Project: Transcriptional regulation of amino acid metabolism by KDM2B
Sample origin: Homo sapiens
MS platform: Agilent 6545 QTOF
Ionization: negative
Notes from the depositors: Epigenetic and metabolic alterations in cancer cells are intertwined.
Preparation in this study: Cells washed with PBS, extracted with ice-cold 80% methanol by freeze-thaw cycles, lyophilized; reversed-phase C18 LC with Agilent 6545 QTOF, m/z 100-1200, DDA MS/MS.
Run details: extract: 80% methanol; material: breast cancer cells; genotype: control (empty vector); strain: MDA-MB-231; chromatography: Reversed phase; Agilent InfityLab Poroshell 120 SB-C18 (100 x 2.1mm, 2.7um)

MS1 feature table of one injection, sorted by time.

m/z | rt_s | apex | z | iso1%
331.152 | 408 | 7.9e4 | - | -
131.034 | 409 | 6.6e4 | - | -
363.112 | 410 | 5.8e4 | 1 | 16
437.088 | 410 | 4.1e4 | 1 | 21
687.327 | 410 | 4.0e4 | 2 | 71
309.113 | 410 | 2.5e5 | 1 | 12
235.022 | 411 | 6.9e4 | - | -
154.013 | 411 | 4.7e4 | - | -
200.038 | 411 | 3.8e4 | - | -
130.991 | 412 | 7.0e4 | - | -
607.261 | 413 | 8.6e4 | 1 | 31
231.087 | 414 | 3.6e4 | - | -
330.168 | 414 | 1.2e5 | - | -
270.026 | 414 | 9.7e4 | - | -
92.994 | 415 | 4.8e4 | - | -
241.010 | 416 | 1.2e5 | - | -
158.011 | 416 | 4.6e4 | - | -
293.118 | 416 | 4.6e4 | - | -
164.926 | 417 | 1.2e5 | - | -
203.034 | 417 | 9.6e4 | - | -
487.196 | 417 | 5.0e4 | 1 | 20
342.167 | 417 | 4.8e4 | - | -
215.092 | 418 | 3.0e5 | - | -
244.028 | 418 | 1.1e5 | - | -
525.166 | 418 | 4.0e4 | 1 | 25
241.119 | 418 | 2.2e5 | 1 | 13
331.152 | 418 | 7.7e4 | 1 | 16
472.242 | 418 | 4.9e4 | 1 | 23
92.994 | 419 | 4.5e4 | - | -
185.027 | 421 | 3.0e5 | 1 | 8
229.108 | 421 | 9.9e4 | 1 | 15
470.262 | 422 | 4.2e4 | 1 | 24
144.991 | 422 | 9.2e4 | - | -
158.081 | 423 | 1.5e5 | - | -
505.198 | 423 | 9.4e4 | 1 | 24
300.193 | 424 | 1.6e5 | - | -
131.034 | 424 | 6.7e4 | - | -
419.161 | 424 | 5.9e4 | 1 | 23
241.084 | 425 | 2.1e5 | 1 | 8
599.352 | 426 | 8.9e4 | 1 | 35
362.176 | 426 | 2.3e5 | 1 | 15
145.050 | 427 | 1.0e5 | - | -
764.840 | 428 | 3.7e5 | 2 | 73
293.115 | 428 | 6.0e4 | - | -
343.097 | 430 | 2.8e5 | 1 | 14
279.148 | 430 | 1.3e5 | 1 | 14
295.112 | 430 | 4.1e4 | 1 | 17
455.252 | 431 | 1.1e5 | 1 | 20
719.344 | 431 | 8.5e4 | 2 | 67
120.044 | 431 | 3.8e4 | - | -
188.022 | 432 | 5.0e4 | - | -
130.991 | 432 | 6.8e4 | - | -
279.054 | 433 | 5.0e4 | - | -
348.069 | 433 | 3.9e4 | - | -
364.152 | 433 | 1.2e5 | 1 | 20
239.075 | 433 | 4.4e4 | - | -
238.072 | 435 | 3.7e5 | - | -
585.220 | 435 | 2.3e5 | 1 | 32
440.214 | 435 | 4.8e4 | 1 | 28
252.088 | 436 | 3.1e5 | 1 | 14
226.994 | 436 | 1.3e5 | - | -
158.011 | 436 | 5.5e4 | - | -
321.109 | 436 | 5.4e4 | 1 | 19
327.102 | 436 | 4.0e4 | 1 | 31
339.102 | 438 | 9.5e4 | 1 | 19
241.119 | 438 | 3.8e5 | 1 | 12
131.070 | 438 | 3.3e5 | - | -
365.136 | 439 | 9.3e4 | 1 | 20
277.156 | 439 | 5.0e4 | - | -
135.044 | 439 | 4.3e4 | - | -
158.081 | 440 | 1.9e5 | - | -
239.059 | 440 | 1.2e5 | 1 | 9
192.928 | 440 | 7.9e4 | - | -
171.065 | 440 | 6.0e4 | 1 | 11
271.119 | 440 | 4.0e4 | - | -
317.124 | 440 | 8.3e4 | 1 | 19
323.070 | 440 | 7.5e4 | 1 | 16
158.977 | 442 | 1.0e5 | - | -
164.926 | 443 | 1.1e5 | - | -
316.187 | 445 | 5.6e4 | - | -
170.832 | 446 | 5.8e4 | - | -
248.024 | 447 | 9.4e4 | - | -
375.166 | 447 | 8.2e4 | - | -
189.931 | 447 | 4.5e4 | - | -
203.020 | 448 | 9.2e4 | - | -
581.737 | 448 | 1.8e5 | 2 | 65
221.947 | 448 | 1.4e5 | - | -
239.092 | 448 | 4.7e4 | - | -
717.873 | 449 | 3.8e4 | - | -
546.220 | 450 | 9.0e4 | 2 | 52
716.812 | 450 | 5.8e4 | 2 | 83
421.138 | 451 | 1.2e5 | 1 | 19
172.097 | 451 | 9.8e4 | - | -
339.102 | 452 | 1.3e5 | 1 | 17
247.046 | 452 | 3.7e4 | - | -
254.022 | 453 | 1.9e5 | - | -
158.977 | 453 | 1.0e5 | - | -
277.156 | 453 | 1.0e5 | 1 | 15
188.997 | 455 | 5.0e4 | - | -
189.018 | 456 | 5.4e4 | - | -
187.060 | 456 | 5.7e4 | - | -
158.977 | 457 | 9.9e4 | - | -
170.986 | 458 | 3.9e4 | - | -
780.852 | 459 | 1.8e5 | 2 | 82
231.050 | 459 | 5.9e4 | - | -
351.102 | 461 | 8.3e4 | 1 | 17
131.012 | 461 | 7.6e4 | - | -
481.213 | 461 | 6.2e4 | 1 | 25
329.161 | 461 | 3.6e4 | - | -
202.108 | 462 | 1.5e5 | - | -
484.241 | 462 | 4.8e4 | 1 | 23
392.183 | 462 | 2.5e5 | 1 | 23
159.065 | 462 | 1.4e5 | - | -
127.075 | 462 | 4.5e4 | - | -
334.997 | 462 | 3.8e4 | - | -
273.098 | 463 | 1.7e5 | - | -
192.066 | 463 | 1.2e5 | - | -
257.103 | 463 | 4.1e4 | - | -
131.070 | 463 | 9.0e4 | - | -
231.087 | 463 | 7.5e4 | - | -
586.252 | 464 | 6.0e4 | 2 | 61
206.032 | 464 | 4.0e4 | - | -
339.102 | 465 | 2.2e5 | 1 | 15
171.065 | 465 | 5.2e4 | - | -
159.007 | 466 | 1.1e5 | - | -
207.012 | 466 | 1.0e5 | - | -
373.209 | 466 | 1.0e5 | 1 | 19
491.183 | 466 | 7.8e4 | 1 | 21
364.188 | 466 | 6.3e4 | - | -
202.108 | 467 | 1.7e5 | - | -
355.073 | 467 | 1.6e5 | 1 | 20
874.886 | 467 | 1.6e5 | 2 | 90
667.190 | 467 | 1.2e5 | 1 | 31
379.097 | 467 | 7.2e4 | 1 | 17
401.079 | 467 | 5.6e4 | 1 | 18
190.018 | 467 | 5.1e4 | - | -
391.051 | 467 | 3.7e4 | - | -
522.239 | 468 | 3.8e5 | 1 | 27
433.017 | 468 | 5.6e4 | 1 | 20
172.097 | 468 | 1.9e5 | - | -
275.058 | 469 | 7.5e4 | - | -
815.379 | 469 | 5.7e4 | 2 | 108
301.129 | 470 | 4.0e4 | - | -
271.118 | 470 | 3.9e4 | - | -
441.228 | 471 | 1.3e5 | 1 | 24
329.161 | 471 | 5.4e4 | 1 | 16
275.104 | 472 | 2.8e5 | - | -
371.230 | 472 | 5.7e4 | 1 | 15
158.977 | 473 | 9.7e4 | - | -
182.988 | 473 | 7.6e4 | - | -
170.832 | 473 | 5.8e4 | - | -
162.981 | 473 | 4.1e4 | - | -
962.909 | 474 | 5.2e4 | 2 | 99
313.133 | 475 | 1.3e5 | 1 | 18
491.183 | 475 | 7.7e4 | 1 | 23
345.143 | 475 | 4.6e4 | - | -
229.882 | 476 | 3.8e4 | - | -
229.108 | 479 | 9.1e4 | - | -
130.991 | 479 | 8.8e4 | - | -
911.488 | 479 | 5.8e4 | 1 | 48
188.997 | 480 | 4.7e4 | - | -
159.007 | 480 | 9.7e4 | - | -
230.103 | 480 | 6.9e4 | - | -
186.113 | 481 | 1.8e5 | - | -
333.119 | 481 | 6.7e4 | 1 | 20
295.076 | 481 | 6.4e4 | 1 | 15
428.142 | 482 | 6.8e4 | 1 | 21
264.037 | 482 | 5.1e4 | - | -
686.282 | 484 | 2.6e5 | 1 | 33
846.374 | 485 | 2.7e5 | 2 | 99
158.977 | 485 | 1.1e5 | - | -
366.149 | 485 | 7.4e4 | 1 | 25
691.711 | 486 | 4.7e4 | 2 | 63
179.034 | 487 | 6.1e4 | - | -
131.012 | 487 | 7.8e4 | - | -
525.166 | 488 | 9.0e4 | 1 | 23
206.082 | 488 | 8.2e4 | - | -
236.093 | 489 | 1.1e5 | - | -
597.332 | 490 | 7.0e4 | 2 | 74
168.835 | 490 | 4.2e4 | - | -
223.848 | 491 | 3.9e4 | - | -
247.118 | 491 | 1.5e5 | - | -
479.197 | 491 | 5.6e4 | 1 | 24
473.226 | 492 | 1.1e5 | 1 | 24
340.225 | 492 | 5.6e4 | 1 | 24
271.119 | 492 | 4.2e4 | - | -
527.215 | 493 | 1.4e5 | 1 | 28
449.241 | 494 | 1.1e5 | 1 | 23
190.018 | 494 | 5.1e4 | - | -
189.018 | 494 | 5.1e4 | - | -
321.057 | 494 | 4.1e4 | - | -
335.162 | 495 | 6.4e4 | 1 | 20
199.097 | 496 | 1.1e5 | 1 | 13
130.991 | 496 | 8.3e4 | - | -
223.019 | 497 | 1.1e5 | - | -
257.006 | 497 | 5.9e4 | - | -
230.103 | 497 | 6.6e4 | - | -
202.038 | 498 | 7.3e4 | - | -
164.034 | 498 | 7.1e4 | - | -
287.114 | 498 | 6.9e4 | - | -
